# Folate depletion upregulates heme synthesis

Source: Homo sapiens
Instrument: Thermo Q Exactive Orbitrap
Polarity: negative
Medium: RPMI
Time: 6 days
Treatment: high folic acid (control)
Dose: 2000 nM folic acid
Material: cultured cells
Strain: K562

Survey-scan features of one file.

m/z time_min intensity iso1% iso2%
150.020 3.64 1.1e5 - -
276.044 3.64 1.0e5 - -
239.019 3.64 9.2e4 - -
357.047 3.64 8.7e4 - -
184.999 3.68 8.1e5 - -
166.051 3.68 2.3e5 - -
203.056 3.68 2.3e5 - -
253.083 3.68 2.2e5 - -
203.002 3.68 1.8e5 - -
335.026 3.68 1.6e5 - -
178.026 3.68 1.5e5 - -
301.056 3.68 1.0e5 - -
207.041 3.68 9.7e4 - -
315.083 3.68 9.2e4 - -
154.062 3.68 8.8e4 - -
342.096 3.68 8.8e4 - -
213.040 3.71 8.7e5 - -
209.057 3.71 4.3e5 - -
100.985 3.71 3.4e5 - -
153.019 3.71 2.0e5 - -
127.040 3.71 1.3e5 - -
239.067 3.71 8.6e4 - -
284.041 3.75 4.5e5 - -
184.062 3.75 4.0e5 - -
95.980 3.75 2.3e5 - -
299.088 3.75 2.0e5 - -
382.070 3.75 1.8e5 - -
256.236 3.75 1.5e5 - -
289.020 3.75 1.5e5 - -
178.014 3.75 1.3e5 - -
205.160 3.75 1.3e5 - -
394.011 3.75 1.3e5 - -
331.078 3.75 1.0e5 - -
369.057 3.75 9.2e4 - -
356.074 3.75 8.0e4 - -
125.991 3.79 3.9e5 - -
96.993 3.79 3.7e5 - -
289.101 3.79 3.4e5 - -
371.026 3.79 2.9e5 18 -
125.996 3.79 2.7e5 - -
141.991 3.79 1.8e5 - -
211.036 3.79 1.4e5 - -
333.046 3.79 1.3e5 - -
141.067 3.79 1.1e5 - -
193.062 3.79 1.1e5 - -
112.052 3.79 9.3e4 - -
260.077 3.79 8.9e4 - -
149.994 3.79 8.7e4 - -
373.078 3.79 8.6e4 - -
125.036 3.82 7.9e5 - -
393.008 3.82 7.0e5 - -
137.036 3.82 4.7e5 - -
204.051 3.82 4.6e5 - -
115.076 3.82 2.1e5 - -
289.039 3.82 1.8e5 - -
226.047 3.82 1.7e5 - -
297.025 3.82 1.2e5 - -
116.959 3.82 9.7e4 - -
185.076 3.86 4.5e5 - -
185.024 3.86 3.0e5 - -
184.990 3.86 1.9e5 - -
428.045 3.86 1.7e5 21 -
185.033 3.86 1.6e5 - -
257.077 3.86 1.4e5 - -
346.041 3.86 9.7e4 - -
339.083 3.86 9.2e4 - -
168.082 3.86 8.6e4 - -
130.015 3.86 8.0e4 - -
188.020 3.89 3.9e5 - -
289.056 3.89 2.6e5 19 -
184.943 3.89 2.6e5 - -
184.980 3.89 2.3e5 - -
290.105 3.89 1.1e5 - -
207.041 3.89 7.9e4 - -
259.057 3.91 1.2e5 - -
112.004 3.93 8.6e5 - -
185.022 3.93 4.7e5 - -
307.067 3.93 2.7e5 - -
152.035 3.93 2.5e5 - -
124.004 3.93 2.2e5 - -
98.001 3.93 1.7e5 - -
421.110 3.93 1.5e5 - -
229.016 3.93 1.5e5 - -
127.008 3.93 1.3e5 - -
129.030 3.93 1.3e5 - -
116.035 3.93 1.0e5 - -
172.061 3.93 8.5e4 - -
227.067 3.95 8.5e4 - -
99.009 3.97 7.9e5 - -
282.025 3.97 2.9e5 - -
255.062 3.97 1.6e5 - -
169.062 3.97 1.1e5 - -
367.031 3.97 1.1e5 - -
463.082 3.97 1.0e5 - -
83.014 3.97 9.6e4 - -
399.068 3.97 8.8e4 - -
200.039 3.97 8.7e4 - -
136.004 3.97 8.4e4 - -
185.056 3.97 8.3e4 - -
227.202 4.00 1.7e5 - -
